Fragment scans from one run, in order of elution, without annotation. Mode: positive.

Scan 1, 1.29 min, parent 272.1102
```
(82.0655,29),
(86.0967,33),
(88.9138,27),
(124.0757,35),
(138.0914,51),
(180.0668,53),
(198.1130,94),
(212.1284,75),
(213.1234,60),
(231.0847,36),
(240.0857,72),
(254.1035,53),
(254.1392,108),
(272.1114,1000)
```

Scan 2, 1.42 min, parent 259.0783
```
(82.0653,23),
(83.0492,23),
(86.0601,28),
(93.0701,22),
(95.0494,27),
(98.0599,38),
(99.0446,22),
(109.0650,26),
(110.0597,25),
(111.0441,36),
(114.0548,30),
(139.0390,27),
(140.0706,24),
(167.0700,24),
(167.0889,22),
(181.0848,27),
(185.0974,38),
(199.1119,48),
(213.1270,27),
(231.1358,30),
(241.1192,54),
(259.0787,1000)
```

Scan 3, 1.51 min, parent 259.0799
```
(83.0491,19),
(91.0544,18),
(93.0701,18),
(95.0491,21),
(95.0854,19),
(99.0262,27),
(107.0857,22),
(109.0649,20),
(111.0440,17),
(121.0651,26),
(130.0862,36),
(138.0543,21),
(145.1017,20),
(149.0601,17),
(161.0962,18),
(181.0860,25),
(185.0983,50),
(199.1104,23),
(203.1416,17),
(213.1280,23),
(241.1205,30),
(259.0788,1000)
```

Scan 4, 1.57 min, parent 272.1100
```
(84.0808,36),
(86.0604,46),
(91.8689,53),
(100.0759,49),
(110.0605,45),
(126.0550,40),
(135.0440,90),
(140.0340,54),
(162.1281,33),
(170.0806,41),
(173.0923,42),
(180.1021,67),
(194.0806,61),
(194.1182,58),
(198.0758,38),
(208.0611,42),
(208.0984,42),
(212.0929,40),
(212.1284,76),
(254.1016,71),
(254.1406,69),
(272.1077,1000)
```

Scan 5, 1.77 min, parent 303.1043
```
(83.0491,7),
(93.0697,7),
(95.0493,7),
(97.0648,10),
(110.0601,10),
(111.0437,8),
(124.0755,9),
(128.0707,8),
(134.0600,7),
(135.0445,9),
(135.0799,7),
(151.0751,7),
(152.0708,10),
(167.0825,10),
(181.0852,8),
(185.0784,7),
(235.1087,7),
(243.1381,9),
(271.0791,12),
(271.1295,12),
(285.1492,15),
(303.1050,1000)
```

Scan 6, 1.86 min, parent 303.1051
```
(95.0491,10),
(99.0440,11),
(110.0602,7),
(116.0707,7),
(125.0596,6),
(128.0712,6),
(137.0600,6),
(152.0706,9),
(166.0506,7),
(167.0693,6),
(167.0820,10),
(173.0970,7),
(180.1017,8),
(185.0781,6),
(209.0936,7),
(243.1350,7),
(259.1423,6),
(271.0791,9),
(271.1292,16),
(285.1186,8),
(285.1498,11),
(303.1049,1000)
```

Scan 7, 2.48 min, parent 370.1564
```
(99.0441,284),
(111.0442,221),
(201.0914,192),
(264.0871,225),
(278.1052,279),
(288.1256,255),
(289.1082,271),
(292.0819,220),
(292.1188,239),
(306.0988,255),
(306.1350,213),
(317.1034,226),
(324.1097,258),
(334.0934,218),
(334.1299,302),
(335.1146,358),
(338.1425,350),
(352.0993,581),
(352.1367,524),
(352.1767,282),
(353.1288,484),
(370.1518,1000)
```

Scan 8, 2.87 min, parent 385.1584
```
(159.0799,577),
(175.0757,480),
(189.0906,611),
(203.0704,462),
(205.0849,475),
(217.0869,544),
(243.1022,532),
(247.0957,490),
(275.0929,488),
(289.1091,508),
(307.1221,449),
(321.0960,509),
(321.1363,480),
(322.2498,545),
(335.1239,561),
(340.2597,489),
(349.1296,480),
(350.1264,696),
(353.1384,864),
(367.1045,577),
(367.1497,1000),
(368.1350,851)
```

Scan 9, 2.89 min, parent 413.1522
```
(95.0493,574),
(109.0650,606),
(147.0802,535),
(201.0916,550),
(205.0849,632),
(227.1067,588),
(229.0866,675),
(243.1023,583),
(271.0969,636),
(285.1129,550),
(289.1093,619),
(317.1049,575),
(331.1195,637),
(335.1182,761),
(349.1322,634),
(359.1140,562),
(363.1106,746),
(377.1215,876),
(378.1188,792),
(381.1241,930),
(395.1373,1000),
(396.1273,636)
```

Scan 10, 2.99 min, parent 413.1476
```
(123.0794,421),
(185.0955,299),
(189.0909,298),
(201.0907,295),
(213.0900,296),
(217.0859,330),
(229.0860,388),
(243.1015,369),
(271.0972,394),
(289.1087,317),
(299.0914,349),
(303.1243,312),
(317.1041,422),
(331.1203,337),
(335.1173,423),
(349.1323,381),
(363.1145,429),
(377.1220,347),
(381.1227,439),
(395.1376,616),
(395.1829,279),
(413.1450,1000)
```

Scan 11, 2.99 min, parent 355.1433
```
(122.0601,601),
(173.0959,390),
(175.0758,363),
(189.0910,444),
(203.0698,304),
(203.1067,378),
(217.0846,365),
(231.0999,540),
(259.0979,430),
(273.1131,381),
(277.1140,495),
(278.1019,385),
(291.1248,410),
(295.1270,323),
(305.1103,552),
(319.1208,422),
(323.1231,889),
(323.1611,590),
(337.1377,962),
(337.1775,346),
(338.1243,515),
(355.1458,1000)
```

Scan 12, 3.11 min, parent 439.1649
```
(173.0964,65),
(201.0913,61),
(211.1115,68),
(227.1074,81),
(243.1019,64),
(255.1011,101),
(269.1161,78),
(283.0976,71),
(297.1131,88),
(315.0882,65),
(315.1246,82),
(329.1075,71),
(343.1203,73),
(347.1148,88),
(361.1335,107),
(375.1049,82),
(379.1473,62),
(389.1318,136),
(403.1422,104),
(407.1452,180),
(421.1570,177),
(439.1601,1000)
```

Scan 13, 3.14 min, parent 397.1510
```
(173.0959,236),
(213.0904,234),
(227.1067,239),
(231.1009,278),
(255.1033,235),
(259.0982,229),
(273.1131,279),
(274.1077,228),
(291.1337,293),
(301.1080,291),
(305.1102,241),
(315.1230,245),
(319.1255,360),
(333.1363,251),
(337.1371,261),
(347.1190,321),
(348.1076,306),
(351.1494,252),
(361.1277,406),
(365.1331,558),
(379.1450,550),
(397.1537,1000)
```

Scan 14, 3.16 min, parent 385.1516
```
(109.0649,624),
(173.0961,610),
(189.0909,640),
(191.0703,595),
(199.1116,657),
(201.0906,736),
(215.1067,677),
(217.0860,776),
(229.0859,759),
(243.1012,768),
(247.0952,718),
(261.1112,759),
(271.0967,734),
(275.0924,777),
(289.1075,1000),
(303.1232,689),
(307.1198,873),
(335.1177,822),
(349.1284,763),
(350.1287,693),
(353.1325,894),
(367.1421,805)
```

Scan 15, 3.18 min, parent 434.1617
```
(95.0492,150),
(109.0648,165),
(111.0441,146),
(113.0596,160),
(155.0700,163),
(163.0757,143),
(175.0754,148),
(261.0768,158),
(275.0924,171),
(293.1023,262),
(321.0976,220),
(335.1122,157),
(339.1053,302),
(349.1283,164),
(353.1214,276),
(367.1382,150),
(381.1138,265),
(381.1561,147),
(399.1229,356),
(402.1642,220),
(416.1797,253),
(434.1681,1000)
```

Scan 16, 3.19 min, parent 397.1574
```
(185.0960,200),
(189.0901,200),
(201.0909,263),
(211.1122,191),
(213.0912,208),
(215.1065,243),
(227.1067,256),
(231.1003,214),
(255.1014,256),
(259.0950,281),
(273.1132,281),
(287.1291,200),
(301.1077,355),
(315.1244,243),
(319.1226,310),
(333.1378,209),
(337.1351,247),
(347.1204,358),
(361.1292,264),
(365.1325,592),
(379.1430,576),
(397.1530,1000)
```

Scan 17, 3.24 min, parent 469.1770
```
(109.0649,426),
(185.0961,330),
(189.0910,360),
(201.0912,338),
(227.1069,370),
(255.1021,355),
(257.0805,330),
(267.1015,350),
(283.0971,331),
(295.0970,338),
(313.1084,365),
(327.1241,340),
(341.1027,332),
(357.1145,1000),
(377.1301,382),
(387.1454,358),
(401.1268,409),
(419.1434,587),
(423.1713,339),
(433.1527,357),
(437.1566,603),
(451.1674,686)
```

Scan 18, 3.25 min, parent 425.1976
```
(109.0649,377),
(201.0912,419),
(213.0914,451),
(227.1064,463),
(241.1230,396),
(255.1027,466),
(269.1183,392),
(287.0930,381),
(301.1085,573),
(311.0919,411),
(315.1244,553),
(329.1028,479),
(333.0987,383),
(343.1181,419),
(347.1156,681),
(361.1314,642),
(375.1071,429),
(389.1171,440),
(393.1212,739),
(393.1663,531),
(407.1342,1000),
(407.1822,413)
```

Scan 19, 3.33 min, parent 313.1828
```
(81.0701,181),
(95.0857,147),
(97.0107,227),
(105.0698,171),
(107.0856,155),
(111.0263,298),
(113.0420,199),
(117.0547,195),
(119.0856,152),
(123.1168,154),
(131.0855,202),
(141.0369,331),
(145.1012,198),
(157.0318,271),
(159.0474,199),
(189.0909,192),
(207.1007,149),
(217.0857,166),
(235.0933,153),
(249.1129,171),
(295.1728,376),
(313.1835,1000)
```

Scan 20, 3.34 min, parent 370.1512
```
(232.0966,365),
(247.0972,440),
(264.1248,363),
(274.1092,514),
(275.0934,391),
(275.1261,367),
(278.1021,427),
(289.1074,426),
(289.1437,522),
(292.1192,710),
(306.1367,390),
(307.1182,633),
(310.1304,540),
(317.1389,560),
(320.1145,792),
(335.1127,950),
(335.1503,998),
(338.1248,854),
(352.1409,784),
(353.1204,679),
(353.1635,662),
(370.1522,1000)
```

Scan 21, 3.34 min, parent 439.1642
```
(211.1125,198),
(213.0910,250),
(227.1065,214),
(229.0865,211),
(241.0865,235),
(255.1021,209),
(269.1175,357),
(273.1133,232),
(297.1124,242),
(301.1087,273),
(315.1241,230),
(343.1205,266),
(347.1155,203),
(361.1328,339),
(371.1138,228),
(375.1527,199),
(379.1456,204),
(389.1288,356),
(403.1378,241),
(407.1390,430),
(421.1542,454),
(439.1609,1000)
```

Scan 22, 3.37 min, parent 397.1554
```
(152.0708,196),
(173.0962,206),
(213.0913,250),
(227.1073,201),
(231.1025,187),
(241.0859,212),
(245.1172,189),
(255.1022,261),
(259.0955,198),
(273.1132,309),
(287.0938,193),
(287.1265,198),
(301.1086,278),
(315.1242,212),
(319.1214,322),
(333.1360,243),
(337.1358,193),
(347.1165,238),
(361.1296,208),
(365.1327,398),
(379.1439,378),
(397.1500,1000)
```

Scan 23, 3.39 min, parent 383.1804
```
(159.0803,490),
(189.0909,508),
(201.0905,590),
(217.0862,562),
(227.1064,600),
(231.1006,539),
(245.0804,537),
(245.1163,494),
(259.0954,692),
(273.1134,512),
(277.1093,515),
(287.0920,652),
(287.1283,539),
(305.1043,818),
(319.1195,710),
(333.0989,551),
(347.1502,537),
(351.1126,603),
(351.1582,666),
(365.1188,739),
(365.1711,598),
(383.1775,1000)
```

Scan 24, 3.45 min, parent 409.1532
```
(197.0962,167),
(201.0912,148),
(215.1067,157),
(225.0917,148),
(239.1077,159),
(243.1011,160),
(253.0849,149),
(271.0976,147),
(271.1303,144),
(285.1128,237),
(299.1295,150),
(303.1255,141),
(313.1081,194),
(331.1216,267),
(345.1386,212),
(349.1353,181),
(359.1157,240),
(363.1488,153),
(373.1258,176),
(377.1299,420),
(391.1404,381),
(409.1514,1000)
```

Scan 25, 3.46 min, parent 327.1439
```
(147.0806,159),
(161.0600,150),
(161.0963,182),
(175.0757,234),
(177.0913,176),
(189.0910,259),
(203.0702,201),
(203.1067,303),
(207.1008,185),
(217.0862,201),
(221.0807,179),
(231.1015,320),
(235.0939,169),
(249.0744,167),
(249.1116,276),
(259.0970,155),
(263.1268,188),
(277.1062,183),
(291.1231,203),
(295.1266,217),
(309.1337,241),
(327.1416,1000)
```

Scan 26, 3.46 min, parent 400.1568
```
(245.1176,413),
(259.0974,486),
(273.1123,459),
(277.1082,410),
(287.0919,509),
(287.1280,405),
(305.1026,564),
(305.1387,379),
(319.1175,579),
(319.1546,465),
(322.1311,383),
(323.1135,495),
(333.0970,492),
(337.1289,702),
(347.1120,509),
(347.1499,504),
(351.1078,496),
(365.1232,1000),
(365.1611,761),
(368.1330,482),
(383.1299,562),
(400.1572,490)
```

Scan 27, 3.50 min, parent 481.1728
```
(95.0494,286),
(109.0650,221),
(153.0546,179),
(187.0756,207),
(213.0919,198),
(223.1125,184),
(239.1072,234),
(251.1070,178),
(253.1229,206),
(255.1020,180),
(269.1173,215),
(279.1019,229),
(297.1121,198),
(325.1089,185),
(339.1245,220),
(371.1156,215),
(385.1307,249),
(431.1373,271),
(445.1512,207),
(449.1520,299),
(463.1615,415),
(481.1703,1000)
```

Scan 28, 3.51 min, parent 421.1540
```
(95.0491,107),
(109.0649,88),
(135.0808,93),
(183.1171,86),
(241.1232,96),
(253.1234,100),
(269.1182,108),
(283.0981,90),
(283.1340,92),
(297.1131,114),
(315.1276,103),
(325.1086,90),
(329.1444,98),
(343.1207,145),
(357.1347,131),
(361.1324,132),
(375.1437,96),
(389.1275,243),
(389.1784,176),
(403.1375,279),
(403.1956,120),
(421.1503,1000)
```

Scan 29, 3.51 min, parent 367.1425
```
(157.1013,196),
(173.0963,209),
(201.0911,273),
(215.1066,279),
(229.0856,197),
(229.1219,238),
(243.1008,325),
(257.1169,206),
(261.1142,219),
(271.0970,239),
(275.1298,234),
(289.1090,296),
(303.1262,306),
(307.1254,247),
(317.1041,199),
(321.1349,254),
(331.1187,203),
(335.1212,446),
(335.1605,342),
(349.1315,347),
(349.1713,195),
(367.1396,1000)
```

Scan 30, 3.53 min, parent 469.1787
```
(95.0493,548),
(109.0650,570),
(213.0908,540),
(227.1068,592),
(243.1026,678),
(253.1228,578),
(257.0815,544),
(257.1174,593),
(269.1175,614),
(281.1167,682),
(285.1131,694),
(299.1277,625),
(313.1073,768),
(345.1343,713),
(355.1169,542),
(359.1120,621),
(373.1277,1000),
(391.1439,624),
(405.1578,552),
(419.1384,631),
(437.1494,907),
(451.1612,785)
```

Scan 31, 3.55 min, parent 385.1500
```
(159.0804,586),
(165.0914,518),
(173.0958,587),
(189.0910,523),
(201.0910,685),
(203.1063,561),
(205.0860,506),
(210.0761,836),
(215.1069,638),
(219.1010,523),
(229.0864,779),
(233.1165,506),
(243.1024,745),
(247.0962,675),
(261.1114,754),
(271.0966,598),
(275.0919,521),
(289.1075,1000),
(307.1187,711),
(321.1344,543),
(335.1140,547),
(367.1392,544)
```

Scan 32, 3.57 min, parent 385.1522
```
(157.1015,491),
(159.0810,515),
(173.0959,611),
(182.0817,509),
(201.0911,726),
(203.1064,497),
(205.0859,543),
(210.0763,767),
(215.0715,488),
(215.1075,503),
(219.1013,546),
(229.0866,676),
(243.1015,674),
(247.0953,690),
(261.1111,636),
(275.0919,564),
(289.1076,1000),
(307.1184,828),
(317.1032,506),
(321.1342,513),
(335.1154,487),
(367.1385,526)
```

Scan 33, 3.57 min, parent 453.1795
```
(95.0492,495),
(109.0652,565),
(163.0755,461),
(227.1069,484),
(241.0864,440),
(251.1072,441),
(255.1029,616),
(269.1172,510),
(283.0975,506),
(297.1128,442),
(311.1279,519),
(329.1014,496),
(329.1389,682),
(339.1233,443),
(343.1197,557),
(357.1343,706),
(375.1485,642),
(385.1294,526),
(403.1468,603),
(417.1548,476),
(421.1607,880),
(435.1737,1000)
```

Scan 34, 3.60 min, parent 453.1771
```
(173.0961,199),
(211.1126,195),
(215.1068,195),
(225.1280,186),
(227.1069,216),
(269.1172,187),
(283.0975,223),
(283.1336,279),
(297.1127,261),
(311.1278,208),
(315.1242,218),
(329.1397,244),
(339.1230,218),
(357.1353,289),
(361.1321,198),
(375.1017,222),
(375.1523,229),
(389.1689,226),
(403.1457,287),
(421.1605,347),
(435.1740,280),
(453.1790,1000)
```

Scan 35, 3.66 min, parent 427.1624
```
(109.0648,478),
(157.1011,482),
(173.0956,513),
(177.0907,501),
(201.0908,650),
(203.1065,497),
(215.1068,606),
(231.1019,555),
(243.1018,570),
(257.1176,511),
(271.0966,805),
(285.1126,899),
(289.1075,658),
(303.1231,680),
(313.1077,540),
(317.1029,623),
(331.1189,1000),
(349.1299,682),
(359.1133,525),
(377.1222,744),
(395.1371,612),
(409.1513,685)
```

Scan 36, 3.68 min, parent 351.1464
```
(145.1011,201),
(157.1010,253),
(173.0959,212),
(185.0959,249),
(199.1117,258),
(203.1065,204),
(213.0909,228),
(217.1216,224),
(227.1069,275),
(231.1003,234),
(245.1164,316),
(255.1008,210),
(259.1337,250),
(273.1135,376),
(287.1288,333),
(291.1275,288),
(301.1099,197),
(305.1393,279),
(315.1233,207),
(319.1259,312),
(333.1352,413),
(351.1462,1000)
```

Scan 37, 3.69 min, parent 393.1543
```
(173.0960,123),
(199.1115,122),
(213.0907,153),
(227.1062,181),
(241.1228,154),
(245.1160,111),
(255.1006,141),
(269.1173,219),
(283.1335,136),
(287.1293,145),
(297.1128,121),
(301.1138,136),
(301.1442,117),
(315.1254,192),
(329.1400,137),
(333.1406,208),
(343.1234,145),
(347.1508,179),
(361.1360,265),
(361.1766,113),
(375.1462,257),
(393.1574,1000)
```

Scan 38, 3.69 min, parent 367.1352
```
(157.1012,177),
(173.0959,178),
(187.1115,195),
(201.0909,277),
(215.1064,253),
(229.0861,209),
(229.1222,183),
(243.1014,214),
(257.1179,175),
(261.1106,227),
(271.0970,225),
(271.1333,184),
(289.1080,324),
(303.1241,223),
(307.1209,163),
(317.1035,172),
(318.1343,161),
(335.1199,285),
(335.1603,223),
(349.1302,285),
(349.1664,163),
(367.1385,1000)
```

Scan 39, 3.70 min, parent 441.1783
```
(95.0492,302),
(201.0912,378),
(213.0914,357),
(215.1069,362),
(225.0923,331),
(229.0871,319),
(239.1080,314),
(243.1022,308),
(257.1170,305),
(285.1121,571),
(299.1278,471),
(313.1070,321),
(317.1023,321),
(317.1358,370),
(327.1230,390),
(331.1190,359),
(345.1339,444),
(363.1026,339),
(363.1470,322),
(391.1434,340),
(406.1526,324),
(441.1812,1000)
```

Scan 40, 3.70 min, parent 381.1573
```
(105.0699,772),
(119.0855,500),
(138.0549,360),
(173.0961,275),
(215.1066,374),
(229.0850,257),
(229.1224,296),
(229.1583,300),
(243.1008,399),
(246.1846,304),
(257.1171,443),
(271.0977,259),
(271.1331,261),
(285.1124,372),
(289.1104,265),
(303.1245,460),
(317.1391,287),
(331.1204,351),
(345.1340,277),
(349.1371,581),
(363.1459,662),
(381.1556,1000)
```

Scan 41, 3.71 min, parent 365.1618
```
(173.0962,245),
(199.1117,270),
(213.0912,266),
(215.1065,255),
(227.1067,367),
(231.0993,245),
(241.1215,332),
(245.1166,286),
(259.1039,249),
(259.1292,271),
(269.1175,310),
(273.1144,255),
(287.1292,375),
(301.1450,311),
(305.1404,252),
(319.1552,301),
(329.1387,284),
(333.1059,534),
(333.1431,517),
(347.1132,262),
(347.1517,476),
(365.1631,1000)
```

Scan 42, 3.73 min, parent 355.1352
```
(145.1013,400),
(147.0804,389),
(173.0961,538),
(175.0753,396),
(189.0909,639),
(203.1064,614),
(217.0862,745),
(217.1220,475),
(231.1013,812),
(235.0952,373),
(245.0798,447),
(245.1182,425),
(249.1108,494),
(259.0964,627),
(263.0892,451),
(277.1075,837),
(291.1231,613),
(295.1198,421),
(305.1027,511),
(323.1161,453),
(337.1313,471),
(355.1381,1000)
```

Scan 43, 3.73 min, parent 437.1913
```
(199.1115,328),
(211.1125,313),
(239.1083,358),
(241.1232,322),
(257.1182,293),
(271.0952,417),
(281.1174,305),
(299.0926,295),
(299.1289,406),
(313.1127,344),
(313.1439,326),
(327.1248,300),
(341.1388,348),
(345.1354,376),
(359.1117,308),
(359.1526,396),
(387.1499,382),
(405.1209,436),
(405.1681,703),
(419.1335,398),
(419.1820,580),
(437.1884,1000)
```

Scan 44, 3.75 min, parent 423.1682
```
(197.0964,207),
(201.0907,202),
(211.1119,232),
(215.1065,216),
(227.1070,224),
(239.1072,224),
(253.1219,240),
(257.1162,268),
(267.1017,212),
(271.0963,231),
(271.1327,220),
(281.1171,280),
(285.1125,315),
(299.1281,274),
(313.1077,195),
(327.1237,301),
(331.1203,251),
(345.1350,328),
(373.1310,319),
(391.1453,416),
(405.1574,387),
(423.1667,1000)
```

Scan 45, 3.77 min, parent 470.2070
```
(269.1177,124),
(285.1127,83),
(297.1119,98),
(311.1280,132),
(315.1247,104),
(329.1386,143),
(339.1231,102),
(343.1166,117),
(343.1548,87),
(347.1504,96),
(357.1340,213),
(361.1292,82),
(375.1471,154),
(385.1268,96),
(389.1620,152),
(403.1419,165),
(407.1770,110),
(417.1507,181),
(421.1569,104),
(435.1687,253),
(453.1801,146),
(470.2137,1000)
```

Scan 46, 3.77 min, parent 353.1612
```
(157.1012,429),
(173.0960,594),
(187.0749,444),
(187.1117,464),
(201.0909,540),
(215.1064,529),
(229.0849,451),
(229.1219,604),
(247.0948,494),
(247.1319,491),
(257.1178,579),
(261.1098,468),
(275.0962,507),
(275.1286,602),
(289.1439,462),
(293.1060,486),
(317.1391,501),
(321.1014,472),
(321.1413,528),
(335.1189,629),
(335.1512,515),
(353.1625,1000)
```

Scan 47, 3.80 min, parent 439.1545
```
(213.0915,192),
(227.1072,154),
(239.1079,154),
(241.1232,149),
(255.1016,236),
(255.1387,163),
(269.1175,217),
(273.1133,177),
(283.1022,157),
(283.1279,159),
(297.1124,188),
(297.1488,148),
(301.1079,205),
(315.1234,227),
(329.1045,159),
(343.1180,253),
(343.1550,168),
(361.1280,197),
(389.1270,173),
(407.1337,301),
(421.1447,181),
(439.1595,1000)
```

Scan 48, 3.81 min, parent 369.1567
```
(173.0959,475),
(185.0962,510),
(187.1114,373),
(189.0905,526),
(203.1068,602),
(213.0913,439),
(217.0857,490),
(217.1215,369),
(227.1073,422),
(231.1015,665),
(245.1173,733),
(259.0966,510),
(273.1122,795),
(277.1079,420),
(291.1230,716),
(305.1392,427),
(319.1186,412),
(323.1504,377),
(333.1332,402),
(337.1333,377),
(351.1436,437),
(369.1571,1000)
```

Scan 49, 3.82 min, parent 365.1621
```
(157.1011,304),
(171.1165,275),
(173.0963,269),
(185.0961,338),
(199.1116,344),
(213.0912,320),
(213.1263,265),
(227.1069,369),
(241.1223,406),
(245.1159,326),
(259.1335,340),
(269.1175,286),
(273.1136,317),
(287.1287,480),
(301.1441,471),
(305.1419,384),
(319.1554,378),
(329.1385,294),
(333.1418,546),
(347.1505,512),
(347.2301,360),
(365.1625,1000)
```

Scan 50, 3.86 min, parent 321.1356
```
(145.1013,159),
(157.1010,170),
(159.0803,168),
(171.1170,168),
(173.0964,213),
(187.1116,198),
(201.0900,234),
(215.1064,267),
(229.1190,180),
(243.1030,241),
(243.1348,158),
(257.1180,198),
(257.1529,167),
(261.1156,212),
(275.1325,193),
(285.1487,159),
(289.1158,275),
(289.1541,314),
(293.1499,259),
(303.1247,282),
(303.1611,212),
(321.1396,1000)
```

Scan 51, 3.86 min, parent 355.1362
```
(145.1011,416),
(161.0960,448),
(173.0959,474),
(175.0753,475),
(175.1120,395),
(189.0908,634),
(203.1068,586),
(217.0862,783),
(231.1017,866),
(245.0802,400),
(245.1182,410),
(249.1113,489),
(259.0957,751),
(259.1332,401),
(263.0886,439),
(277.1074,904),
(291.1241,462),
(305.1027,536),
(309.1338,400),
(323.1158,513),
(337.1273,539),
(355.1315,1000)
```

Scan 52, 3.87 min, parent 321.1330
```
(157.1013,198),
(159.0805,197),
(159.1167,229),
(171.1167,225),
(173.0962,264),
(187.1116,220),
(201.0903,249),
(201.1271,193),
(215.1063,317),
(229.1203,209),
(243.0997,288),
(243.1359,179),
(257.1180,191),
(257.1534,263),
(261.1156,250),
(275.1301,297),
(285.1485,185),
(289.1165,348),
(289.1544,337),
(303.1245,336),
(303.1601,338),
(321.1371,1000)
```

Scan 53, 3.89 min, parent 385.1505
```
(159.0804,399),
(173.0964,475),
(187.0754,389),
(189.0911,378),
(201.0910,583),
(203.1069,343),
(205.0859,435),
(215.1072,449),
(219.1013,509),
(229.0866,507),
(233.0810,411),
(233.1171,353),
(243.1017,413),
(247.0962,652),
(257.0807,405),
(261.1123,602),
(271.0987,354),
(275.0919,542),
(289.1075,794),
(307.1183,665),
(335.1134,485),
(349.2114,1000)
```

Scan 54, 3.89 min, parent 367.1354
```
(173.0961,240),
(187.1118,241),
(201.0911,322),
(215.1067,290),
(229.0860,320),
(229.1222,296),
(243.1016,355),
(243.1381,293),
(257.1174,245),
(261.1118,291),
(271.0969,259),
(271.1331,333),
(275.1290,280),
(289.1078,508),
(289.1441,267),
(303.1236,288),
(317.1034,245),
(331.1542,269),
(335.1159,288),
(349.1280,353),
(349.1664,282),
(367.1370,1000)
```

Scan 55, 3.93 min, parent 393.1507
```
(157.1013,156),
(199.1118,148),
(213.0915,131),
(227.1066,172),
(241.1221,169),
(255.1018,162),
(255.1376,136),
(269.1177,222),
(273.1131,166),
(283.1329,145),
(287.1283,182),
(297.1123,161),
(301.1125,123),
(315.1237,269),
(329.1390,180),
(333.1344,148),
(343.1198,156),
(347.1501,165),
(361.1347,207),
(375.1419,259),
(375.1904,124),
(393.1536,1000)
```

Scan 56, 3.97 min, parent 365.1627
```
(157.1012,312),
(187.1117,249),
(199.1115,307),
(213.0907,269),
(213.1277,255),
(215.1073,269),
(227.1062,361),
(231.1015,265),
(241.1225,357),
(245.1172,343),
(259.1331,358),
(269.1176,317),
(273.1140,270),
(287.1285,540),
(301.1442,401),
(305.1418,281),
(315.1250,284),
(319.1547,279),
(329.1382,277),
(333.1394,371),
(347.1504,526),
(365.1606,1000)
```

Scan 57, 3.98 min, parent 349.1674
```
(159.0805,252),
(183.1165,277),
(201.0905,273),
(215.1067,326),
(229.0856,302),
(229.1212,397),
(243.1004,389),
(243.1378,365),
(257.1158,288),
(271.0972,292),
(271.1331,404),
(285.1488,357),
(289.1087,316),
(289.1471,265),
(303.1233,275),
(303.1598,357),
(313.1439,260),
(317.1084,281),
(317.1456,275),
(331.1190,269),
(331.1552,480),
(349.1691,1000)
```

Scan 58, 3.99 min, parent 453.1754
```
(213.0915,80),
(241.1221,85),
(251.1085,89),
(255.1023,102),
(259.0970,80),
(269.1178,101),
(283.0973,95),
(287.1281,82),
(297.1125,132),
(301.1085,81),
(311.1279,82),
(315.1227,108),
(329.1385,119),
(343.1180,92),
(357.1340,166),
(375.1465,120),
(389.1628,90),
(393.1603,92),
(403.1400,115),
(421.1530,113),
(435.1643,111),
(453.1807,1000)
```

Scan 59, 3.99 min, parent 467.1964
```
(109.0649,744),
(111.0439,718),
(215.1071,622),
(217.0859,725),
(227.1070,821),
(241.0874,616),
(253.1241,609),
(255.1021,1000),
(269.1172,939),
(283.0966,753),
(283.1329,743),
(297.1126,809),
(311.1282,866),
(325.1441,631),
(343.1180,604),
(357.1343,701),
(371.1505,667),
(389.1671,700),
(417.1662,641),
(435.1277,654),
(435.1800,669),
(449.1402,609)
```

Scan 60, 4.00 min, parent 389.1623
```
(81.0335,133),
(95.0492,111),
(105.0700,139),
(109.0650,126),
(121.0648,115),
(147.0803,117),
(153.0546,107),
(157.1003,122),
(161.0961,129),
(163.0754,122),
(173.0964,143),
(175.0757,136),
(189.0912,120),
(215.1069,105),
(233.0801,117),
(255.1381,107),
(269.1179,116),
(283.1337,128),
(311.1272,113),
(343.1553,121),
(371.1496,167),
(389.1596,1000)
```

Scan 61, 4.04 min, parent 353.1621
```
(159.0804,252),
(173.0961,299),
(187.1116,325),
(201.0907,347),
(215.1067,431),
(219.1016,307),
(229.0861,308),
(229.1220,483),
(233.1166,331),
(243.1010,275),
(247.0959,273),
(247.1326,267),
(257.1173,397),
(261.1118,343),
(275.0917,298),
(275.1280,482),
(289.1439,368),
(303.1228,277),
(317.1382,287),
(321.1379,276),
(335.1496,398),
(353.1588,1000)
```

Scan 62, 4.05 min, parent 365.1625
```
(171.1169,277),
(173.0962,260),
(185.0958,262),
(199.1114,318),
(213.0914,309),
(213.1272,282),
(217.1219,256),
(227.1068,368),
(241.1215,413),
(245.1170,312),
(259.1324,353),
(269.1174,353),
(273.1145,274),
(287.1281,538),
(301.1442,340),
(305.1412,288),
(315.1239,276),
(319.1548,344),
(329.1380,317),
(333.1392,363),
(347.1492,435),
(365.1598,1000)
```

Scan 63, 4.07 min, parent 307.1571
```
(145.1013,380),
(159.0805,456),
(159.1168,500),
(173.0962,591),
(187.0750,398),
(187.1115,596),
(201.0908,558),
(201.1273,446),
(202.1225,359),
(215.1059,516),
(229.0860,427),
(229.1213,565),
(243.1372,443),
(247.0948,416),
(247.1345,417),
(261.1111,374),
(261.1491,389),
(275.0984,428),
(275.1323,458),
(289.1447,580),
(290.1386,709),
(307.1560,1000)
```

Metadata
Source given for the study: environmental samples
Acquired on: Q Exactive
Study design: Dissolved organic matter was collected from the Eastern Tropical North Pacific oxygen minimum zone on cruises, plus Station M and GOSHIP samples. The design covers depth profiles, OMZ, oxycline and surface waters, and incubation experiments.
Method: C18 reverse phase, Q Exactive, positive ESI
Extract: solid phase extraction (PPL), methanol
Material: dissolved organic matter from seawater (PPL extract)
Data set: Lab ETNP 2017 and 2018
